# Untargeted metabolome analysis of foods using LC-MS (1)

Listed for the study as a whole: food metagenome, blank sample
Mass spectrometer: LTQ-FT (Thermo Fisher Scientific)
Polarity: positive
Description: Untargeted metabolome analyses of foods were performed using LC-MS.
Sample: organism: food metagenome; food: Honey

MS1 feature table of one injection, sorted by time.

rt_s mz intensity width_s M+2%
2284 613.828 3.2e4 18 -
2284 324.217 2.9e4 13 -
2284 789.190 2.4e4 27 -
2284 1127.629 2.1e4 132 -
2284 920.722 1.6e4 8 -
2284 445.233 1.3e4 15 -
2286 785.296 7.8e4 19 7
2286 310.179 5.8e4 13 -
2286 153.127 4.7e4 15 -
2286 613.815 2.8e4 14 -
2286 401.247 2.3e4 13 -
2286 919.226 2.3e4 21 -
2286 461.242 2.1e4 15 -
2286 919.426 2.0e4 27 -
2286 552.434 1.7e4 11 -
2286 421.254 1.4e4 16 -
2288 153.127 2.9e4 8 -
2288 597.228 2.5e4 22 -
2289 690.533 3.0e4 10 -
2289 613.807 2.8e4 6 -
2289 789.176 2.0e4 8 -
2289 552.427 1.8e4 10 -
2289 424.948 1.4e4 10 -
2291 864.292 2.0e4 10 -
2292 349.139 4.2e4 64 -
2292 552.415 1.6e4 13 -
2292 786.301 1.4e4 8 -
2294 349.185 2.3e4 36 -
2296 478.275 2.8e4 19 -
2296 613.770 1.9e4 5 -
2296 552.396 1.3e4 6 -
2297 690.512 2.7e4 14 -
2297 613.791 2.5e4 16 -
2297 354.176 1.7e4 41 -
2297 273.123 1.7e4 9 -
2302 273.123 2.1e4 7 -
2304 325.113 3.3e4 29 -
2304 645.265 1.9e4 13 -
2305 721.281 3.0e4 18 11
2305 690.496 2.2e4 10 -
